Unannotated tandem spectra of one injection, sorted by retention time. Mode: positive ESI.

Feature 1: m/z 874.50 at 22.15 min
575.512=58,599.500=89,600.506=31,601.520=30,603.534=83,604.542=29,627.537=30,851.552=100,852.546=57,853.550=48,
854.561=49,855.559=35,856.561=36,857.564=39,858.573=37,859.529=43,866.547=23,867.581=31,869.556=43,870.602=86,
871.615=39,872.578=40

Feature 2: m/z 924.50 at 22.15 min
298.995=31,625.528=19,627.530=77,628.549=33,629.549=21,887.554=24,900.555=20,901.516=100,902.539=65,903.541=39,
905.481=21,906.588=23,907.578=28,909.533=23,910.569=19,911.461=63,912.490=42,913.523=31,914.658=41,915.655=20,
921.479=20,922.522=20

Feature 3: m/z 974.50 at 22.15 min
521.416=39,523.262=78,545.244=34,952.641=38,953.604=44,954.629=39,955.615=35,956.587=47,957.603=34,959.653=45,
961.446=40,962.449=52,963.464=91,963.591=47,964.483=100,965.476=87,965.674=35,967.505=51,969.598=78,971.653=60,
972.337=62,972.589=41

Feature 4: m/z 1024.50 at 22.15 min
539.441=61,543.220=44,575.361=52,577.386=65,581.355=42,1000.707=44,1001.529=67,1002.663=46,1005.605=100,1007.570=46,
1008.643=49,1008.913=46,1010.622=49,1011.566=88,1011.656=60,1012.539=49,1012.673=49,1013.576=56,1015.668=84,1019.631=56,
1021.657=47,1022.565=93

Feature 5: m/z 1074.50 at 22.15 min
543.239=39,561.408=31,577.384=31,599.363=28,615.334=43,616.349=27,1051.608=25,1052.748=27,1055.744=41,1058.852=35,
1061.704=26,1063.599=27,1063.670=56,1064.622=24,1064.698=26,1065.658=49,1066.489=30,1067.649=100,1068.632=61,1068.710=54,
1069.436=25,1069.657=36

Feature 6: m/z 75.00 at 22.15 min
51.022=6,53.002=14,53.036=10,54.003=4,56.049=3,58.026=2,58.064=2,59.049=100,60.044=38,60.080=6,
61.033=13,62.015=3,65.037=4,67.054=3,68.046=5,69.043=25,70.064=8,72.044=3,72.082=7

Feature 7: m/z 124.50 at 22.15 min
55.053=16,58.066=15,59.049=100,65.039=57,72.081=25,73.064=47,77.038=33,79.054=24,91.053=22,92.051=14,
93.056=19,94.051=16,103.053=14,106.066=27,107.074=32,108.081=38,109.012=18,109.078=16,118.086=44,120.081=16,
121.028=32,122.097=36

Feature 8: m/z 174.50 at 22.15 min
55.054=7,57.071=10,59.049=7,73.065=7,81.069=9,91.054=7,93.064=8,102.092=20,105.069=6,121.030=7,
131.086=8,133.102=6,135.113=11,149.024=24,149.117=7,151.112=7,158.155=100,159.094=10,159.157=14,163.130=8,
170.096=7,172.107=8

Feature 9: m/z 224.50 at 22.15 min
67.054=26,79.054=29,81.069=30,91.054=27,93.070=49,95.085=23,107.085=30,109.100=22,119.086=17,121.101=34,
131.086=27,133.102=22,135.081=40,135.117=17,149.024=52,149.097=32,163.149=70,187.149=32,205.160=100,206.164=18,
207.177=19,220.184=25

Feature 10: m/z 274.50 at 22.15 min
57.070=9,67.054=7,69.070=4,71.085=5,81.069=7,95.085=7,109.101=3,121.027=4,121.099=4,123.115=4,
133.099=4,135.116=4,149.023=100,150.026=10,158.153=13,205.086=6,245.227=3,251.198=4,256.301=7,263.239=4,
270.279=59,271.283=17

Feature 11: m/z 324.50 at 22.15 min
57.070=17,81.070=14,95.085=17,111.117=15,121.101=21,139.112=17,147.080=20,185.117=37,241.181=33,270.279=27,
279.231=21,281.245=27,295.224=15,297.276=16,304.302=18,312.363=100,313.272=67,313.372=17,314.282=15,315.253=30,
316.271=15,319.291=21

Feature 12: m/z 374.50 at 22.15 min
95.085=20,106.085=30,133.098=18,135.117=21,149.024=100,167.031=20,195.126=17,247.241=36,265.250=60,319.296=25,
336.325=27,337.320=18,339.284=72,354.339=46,355.072=34,357.295=64,358.306=20,363.317=40,364.324=19,369.351=36,
371.315=22,372.342=70

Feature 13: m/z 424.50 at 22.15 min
133.096=9,149.025=14,171.139=100,172.142=14,185.119=8,195.125=10,385.313=8,387.328=21,389.342=13,393.330=9,
401.341=10,403.358=31,405.350=28,407.339=8,411.329=27,412.328=11,413.340=15,415.352=8,417.342=17,419.332=13,
420.333=15,421.341=14

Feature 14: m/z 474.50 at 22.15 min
223.171=86,239.152=28,279.234=30,283.178=39,403.358=36,411.328=32,413.342=32,415.354=32,417.357=33,429.338=40,
431.356=49,433.369=37,447.352=100,448.355=38,449.364=38,457.369=37,459.385=27,461.356=31,463.371=34,464.376=32,
465.369=51,467.378=34

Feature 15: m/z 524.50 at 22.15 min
279.233=17,281.054=15,281.249=16,391.358=23,465.374=19,467.390=26,475.381=16,483.386=15,485.401=32,493.390=15,
501.394=81,502.398=33,503.408=76,504.414=40,505.328=30,505.421=17,507.344=20,517.381=34,519.403=37,520.409=16,
521.420=100,522.424=56

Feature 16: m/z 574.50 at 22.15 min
279.234=34,281.249=26,503.412=25,521.421=71,522.422=28,539.433=23,550.630=80,551.372=40,551.634=35,553.389=100,
554.390=44,555.379=38,557.363=73,558.368=30,559.379=74,559.468=32,560.386=32,561.407=98,561.482=25,562.417=40,
563.424=29,565.440=21

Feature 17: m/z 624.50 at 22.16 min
355.073=22,575.468=21,591.463=25,601.389=36,603.406=37,603.528=29,604.404=23,605.419=59,606.424=28,607.443=49,
608.466=22,609.456=100,610.185=39,610.456=31,611.457=27,615.350=41,615.451=32,616.366=49,617.461=51,618.461=27,
619.472=40,621.434=34

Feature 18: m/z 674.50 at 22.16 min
184.074=57,495.264=16,551.331=19,607.391=27,650.443=36,651.460=68,652.462=25,653.303=12,653.442=25,657.422=25,
659.417=23,661.410=26,661.507=10,662.428=11,663.456=100,664.454=49,665.447=36,666.450=23,667.445=11,669.394=19,
671.410=13,672.520=30

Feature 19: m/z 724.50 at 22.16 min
184.073=100,185.075=11,553.302=6,680.434=11,701.416=16,701.560=91,702.420=9,702.565=47,703.424=8,703.572=52,
704.571=22,705.478=11,705.553=9,707.445=12,715.462=9,716.452=7,716.553=13,717.466=7,718.476=7,719.465=11,
720.517=6,721.469=11

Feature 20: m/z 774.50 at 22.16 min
184.071=36,752.517=30,753.518=67,754.532=54,755.546=27,758.225=48,758.570=26,759.217=25,759.479=63,760.217=26,
760.572=100,761.529=35,761.586=41,763.556=46,764.518=26,765.526=68,766.532=48,767.546=81,768.539=53,769.583=26,
770.528=31,772.553=44

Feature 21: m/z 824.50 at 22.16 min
184.072=40,556.364=29,575.504=38,801.552=50,802.603=32,803.491=64,803.607=25,804.594=100,805.506=28,805.585=65,
808.589=31,809.525=55,811.505=52,812.541=39,814.569=57,815.565=46,816.570=79,817.562=70,818.583=45,820.563=26,
821.538=25,822.544=57

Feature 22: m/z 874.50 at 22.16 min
575.503=53,599.509=100,600.507=39,601.516=65,603.536=75,604.540=30,627.536=50,628.542=29,851.549=72,852.554=88,
853.540=42,854.551=28,855.565=52,856.575=33,857.555=55,860.526=41,863.585=39,866.590=31,869.554=35,870.614=75,
871.617=58,872.545=46

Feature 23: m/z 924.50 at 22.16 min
298.997=25,503.319=17,625.514=21,627.536=100,628.541=47,629.552=26,740.512=19,901.516=90,902.519=52,903.553=31,
904.539=20,905.473=32,905.606=16,910.239=16,911.456=28,912.468=19,912.565=18,913.539=25,914.647=17,915.653=21,
919.485=20,921.484=20

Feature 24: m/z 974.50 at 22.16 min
503.316=20,505.334=19,507.294=16,521.425=17,523.259=65,524.256=22,525.263=16,531.339=20,543.268=27,545.237=16,
951.527=25,953.631=17,954.634=36,957.387=18,957.854=16,958.651=33,961.479=18,962.487=17,963.471=100,964.491=47,
965.485=29,967.677=22

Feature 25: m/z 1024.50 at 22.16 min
557.307=32,559.385=44,561.404=53,563.228=33,577.370=35,579.370=48,587.303=48,601.360=34,1003.705=42,1005.549=33,
1006.611=35,1006.715=67,1009.396=45,1009.595=47,1011.582=100,1012.568=65,1013.643=63,1014.627=39,1016.746=45,1017.423=33,
1019.561=39,1022.779=32

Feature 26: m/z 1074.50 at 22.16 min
521.426=33,543.246=44,559.389=23,577.381=33,578.401=21,597.353=23,615.344=36,617.349=22,653.295=27,1051.532=31,
1054.717=28,1055.635=29,1058.664=38,1061.682=36,1062.625=26,1063.673=21,1063.737=26,1065.689=28,1066.676=36,1067.656=100,
1068.645=46,1069.677=52

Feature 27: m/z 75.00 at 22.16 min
50.015=3,51.021=9,52.027=7,53.000=17,53.038=14,54.005=3,55.052=3,56.047=6,57.032=5,58.065=6,
59.049=100,60.043=33,61.027=11,61.038=3,65.037=4,69.043=24,70.062=13,72.043=4,72.079=6,73.062=3

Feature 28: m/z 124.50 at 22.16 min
58.067=31,59.050=100,65.039=95,67.052=23,72.082=51,73.065=64,77.039=52,79.054=38,81.068=26,91.057=27,
93.058=63,106.065=40,107.074=54,108.080=50,109.011=54,109.084=25,114.092=37,115.053=22,118.087=100,120.082=25,
121.031=45,122.097=65

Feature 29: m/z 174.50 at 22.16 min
55.054=7,57.069=10,67.054=7,69.070=7,73.064=11,77.038=6,81.070=8,91.053=11,93.065=11,102.090=19,
105.068=9,119.083=6,135.107=16,149.024=23,151.110=7,158.096=11,158.153=100,159.158=12,163.040=9,163.144=13,
170.096=8,172.104=7

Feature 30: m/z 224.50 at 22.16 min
67.054=21,79.053=32,81.068=28,91.054=27,93.069=67,95.084=23,107.084=37,109.100=16,119.084=16,121.099=35,
131.083=20,135.079=33,145.099=23,149.022=48,149.095=31,163.147=74,167.105=20,187.145=27,205.158=100,206.160=17,
207.171=27,220.182=23

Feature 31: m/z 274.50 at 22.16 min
55.055=3,57.070=8,67.054=6,69.070=4,71.086=5,81.070=9,95.086=9,109.101=4,121.028=4,121.101=3,
123.118=3,135.116=4,149.023=100,150.026=10,158.154=10,205.085=8,245.225=3,251.200=5,256.302=5,263.236=6,
270.280=56,271.282=15

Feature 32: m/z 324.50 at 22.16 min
57.069=15,71.086=14,81.069=17,83.083=12,95.085=17,121.101=19,139.113=15,147.078=15,151.105=18,185.118=38,
239.239=19,241.181=30,270.280=16,279.234=12,281.249=12,297.283=16,312.362=100,313.272=55,313.371=17,314.280=20,
315.254=35,317.274=12

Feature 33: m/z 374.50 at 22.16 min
106.087=27,119.085=20,121.101=25,133.093=28,135.118=26,149.023=100,151.096=24,167.033=20,247.242=24,265.254=46,
311.301=22,319.280=38,338.342=21,339.286=58,340.356=25,354.338=43,357.296=61,363.314=34,368.323=23,369.344=27,
370.342=22,372.345=93

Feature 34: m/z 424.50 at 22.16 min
133.094=9,149.023=17,171.138=100,172.141=13,195.123=12,281.246=9,369.322=9,387.324=26,389.338=16,391.334=9,
393.327=13,401.341=10,403.352=28,405.344=33,406.345=9,407.336=12,411.327=25,413.337=18,417.332=15,419.331=14,
420.329=15,421.347=17

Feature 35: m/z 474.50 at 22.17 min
223.170=83,239.151=35,279.234=26,283.178=35,403.361=32,405.370=26,411.329=34,413.342=30,415.356=28,417.371=27,
429.341=42,431.357=43,433.370=33,447.350=100,448.354=40,449.365=38,457.371=36,459.380=27,463.370=30,464.374=24,
465.370=41,467.380=35

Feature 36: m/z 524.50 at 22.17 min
199.171=18,279.235=15,281.054=16,281.251=20,391.358=24,465.376=20,467.390=25,475.387=18,483.384=16,485.402=33,
493.393=16,501.396=75,502.401=32,503.410=79,504.416=37,505.331=25,505.420=16,507.347=19,517.383=31,519.405=35,
521.422=100,522.426=53

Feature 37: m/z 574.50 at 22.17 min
239.167=17,279.235=32,281.249=26,503.414=30,521.424=81,522.428=35,539.437=25,550.632=65,551.376=30,551.635=31,
553.390=74,554.398=32,555.391=32,557.365=53,558.369=24,559.380=58,559.472=28,560.388=27,561.412=100,562.419=31,
563.423=30,565.438=16

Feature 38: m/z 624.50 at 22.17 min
591.462=25,601.384=34,603.405=45,603.531=28,604.404=23,605.411=66,606.422=30,607.444=46,608.444=24,609.451=100,
610.184=43,610.456=38,611.184=21,611.458=31,613.434=33,615.343=44,615.447=38,616.369=35,617.453=53,618.454=25,
619.476=39,621.445=43

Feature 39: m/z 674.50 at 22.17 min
184.073=47,495.268=15,551.326=14,607.389=22,650.442=35,651.458=62,652.458=30,653.301=12,653.446=22,655.423=18,
657.440=19,659.423=18,661.416=33,662.406=14,663.449=100,664.457=49,665.441=40,666.442=20,667.449=12,669.386=16,
671.416=17,672.522=22

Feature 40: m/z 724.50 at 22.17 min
184.074=100,185.077=9,680.440=14,682.455=9,701.418=18,701.560=84,702.433=10,702.560=49,703.437=8,703.573=45,
704.574=25,705.562=7,706.479=6,709.479=7,713.472=9,715.480=10,716.475=6,716.543=9,717.467=7,718.468=7,
719.561=6,721.502=9

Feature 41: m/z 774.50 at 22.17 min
184.075=42,751.487=25,753.547=46,755.555=27,756.544=37,757.530=43,758.213=25,758.561=27,759.480=78,760.575=100,
761.574=63,762.556=40,763.541=46,764.548=26,765.525=67,766.533=33,767.541=90,768.529=62,769.557=45,770.531=44,
771.549=42,772.540=32

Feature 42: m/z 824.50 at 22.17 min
184.073=49,556.367=32,800.574=35,802.603=50,803.499=69,803.585=33,804.603=100,805.595=82,807.584=33,809.558=37,
810.575=39,811.509=92,813.520=33,814.553=85,815.597=38,816.573=70,817.568=58,818.583=84,819.563=53,820.579=38,
821.551=43,822.564=48

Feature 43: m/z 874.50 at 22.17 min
575.502=64,576.506=23,599.501=94,600.499=55,601.518=45,603.527=100,604.531=46,627.530=47,851.550=89,852.543=66,
853.536=26,854.552=42,855.526=41,857.532=57,858.548=37,859.539=45,861.534=33,863.537=27,869.551=44,870.608=65,
871.606=43,872.543=38

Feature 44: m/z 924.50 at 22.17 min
298.995=15,627.532=74,628.531=36,629.545=23,887.563=22,900.496=15,901.519=100,902.525=38,903.508=24,904.580=24,
905.481=21,906.258=16,907.560=19,909.536=22,909.594=15,911.466=27,912.471=19,913.618=15,914.646=21,915.649=27,
921.484=19,924.491=18

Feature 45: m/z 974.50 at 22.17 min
507.287=25,521.410=24,523.256=80,525.268=38,543.239=26,951.538=36,951.613=36,952.637=22,953.609=26,955.688=27,
957.483=35,957.631=30,958.655=40,961.470=32,963.473=100,964.484=60,965.480=66,966.496=40,969.599=60,969.815=26,
971.735=24,972.331=23

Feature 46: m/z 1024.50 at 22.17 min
465.348=29,521.426=71,538.456=38,540.445=35,556.457=53,557.359=52,557.467=37,559.367=52,561.216=38,561.411=57,
577.393=100,578.384=40,579.404=55,1001.685=32,1002.701=29,1005.738=36,1007.622=31,1009.686=31,1011.613=29,1015.632=38,
1019.603=43,1020.663=58

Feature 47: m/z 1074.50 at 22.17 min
543.216=22,561.411=22,575.380=19,577.377=32,599.352=27,615.340=38,617.349=22,619.323=30,1051.729=23,1053.706=27,
1054.579=21,1057.646=25,1059.717=25,1060.658=30,1064.582=19,1064.654=24,1065.673=57,1067.658=100,1068.546=19,1068.659=52,
1072.888=18,1074.512=26

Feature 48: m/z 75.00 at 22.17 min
51.022=4,52.029=4,53.001=12,53.038=9,54.005=2,55.054=3,56.047=3,58.032=4,59.048=100,60.043=26,
60.079=2,61.028=9,65.038=4,68.047=6,69.044=18,70.065=12,72.080=4,73.065=4

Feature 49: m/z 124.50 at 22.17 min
55.055=23,58.066=36,59.050=100,60.047=18,65.039=71,67.055=28,72.082=38,73.065=53,77.038=54,79.054=22,
89.060=20,91.056=34,93.032=19,93.057=31,106.066=28,107.077=32,108.081=39,109.012=33,118.088=57,120.083=20,
121.032=42,122.097=54

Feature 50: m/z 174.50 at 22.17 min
57.070=9,59.050=7,73.065=9,79.054=8,81.070=7,93.068=8,102.092=14,107.082=8,130.065=6,135.044=6,
135.113=13,149.026=28,156.084=8,157.090=6,158.099=7,158.155=100,159.158=14,161.121=8,163.041=9,163.127=7,
170.097=14,172.108=8

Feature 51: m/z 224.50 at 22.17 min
67.054=29,79.053=32,81.069=23,91.054=26,93.068=68,95.084=27,107.083=42,109.099=19,119.085=21,121.099=34,
133.098=20,135.078=39,145.099=23,149.022=67,149.093=28,163.147=73,187.146=22,205.158=100,206.160=20,207.170=23,
219.170=18,220.183=28

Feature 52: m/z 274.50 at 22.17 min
57.069=7,67.054=4,69.070=2,71.085=5,81.069=5,95.085=4,109.099=2,121.026=3,121.100=2,135.115=4,
149.023=100,150.027=9,158.153=11,201.044=3,205.087=6,243.209=2,251.202=4,256.301=6,261.222=2,263.238=3,
270.280=61,271.284=15

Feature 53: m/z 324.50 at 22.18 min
81.070=10,95.085=11,121.100=14,139.112=22,147.080=15,149.097=10,185.118=39,241.179=33,259.193=11,270.281=17,
271.275=11,279.231=12,297.279=21,304.302=11,307.259=13,312.365=100,313.275=38,313.367=18,314.275=20,315.256=34,
316.254=11,319.298=14

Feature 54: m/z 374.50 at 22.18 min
95.086=23,106.085=27,121.102=28,133.097=27,135.115=33,149.025=100,247.242=35,265.252=60,319.281=37,339.290=58,
340.300=20,340.358=30,343.267=26,354.336=42,355.069=20,357.289=55,363.310=46,364.323=19,368.320=20,369.342=34,
370.333=26,372.346=88

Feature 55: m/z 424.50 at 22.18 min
133.094=13,149.023=17,171.138=100,172.142=15,195.123=16,385.313=12,387.327=29,389.340=12,391.342=17,393.323=15,
399.329=11,401.338=15,403.357=37,405.345=39,406.342=11,407.337=16,411.329=38,413.337=21,417.335=29,419.335=20,
420.330=20,421.337=22

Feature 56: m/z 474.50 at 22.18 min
223.169=94,239.150=41,279.233=31,283.175=43,403.357=47,411.329=38,413.341=34,415.359=31,417.352=33,421.367=33,
429.338=46,431.355=55,433.366=44,447.347=100,448.350=36,449.364=38,457.363=44,459.376=31,461.370=33,463.371=33,
465.369=59,467.376=40

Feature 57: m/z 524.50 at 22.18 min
199.171=19,281.250=22,391.360=26,457.398=17,465.378=25,467.393=27,475.385=17,483.387=17,485.402=35,501.397=83,
502.400=37,503.410=84,504.415=42,505.329=24,505.422=16,507.348=18,515.411=20,517.385=33,519.407=40,520.409=17,
521.421=100,522.427=56

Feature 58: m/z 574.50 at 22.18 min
239.166=22,279.235=43,281.249=30,503.412=34,521.423=75,522.427=34,539.435=21,550.631=79,551.371=34,551.635=36,
553.389=100,554.394=47,555.379=43,557.364=76,558.370=31,559.377=71,559.470=34,560.387=25,561.411=98,561.480=28,
562.416=35,563.424=35

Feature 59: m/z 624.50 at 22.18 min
279.231=27,355.069=28,573.450=27,575.467=42,591.459=43,593.475=28,601.383=32,603.402=43,603.527=27,605.410=73,
607.441=51,609.450=100,610.185=47,610.457=46,611.186=29,611.453=31,613.436=30,615.333=27,615.449=44,617.456=63,
619.469=39,621.412=26

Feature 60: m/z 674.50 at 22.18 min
184.073=53,495.263=23,551.321=22,607.391=27,608.390=14,650.441=39,651.458=69,652.462=33,653.304=14,653.441=27,
655.405=18,657.412=14,659.413=24,661.413=39,663.451=100,664.458=55,665.439=51,666.449=22,667.442=23,669.392=19,
671.402=21,672.519=21

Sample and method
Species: Homo sapiens
MS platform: TripleTOF 5600+
Clinical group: NASH with hepatocellular carcinoma
Material: serum
Method: SWATH positive mode
Project: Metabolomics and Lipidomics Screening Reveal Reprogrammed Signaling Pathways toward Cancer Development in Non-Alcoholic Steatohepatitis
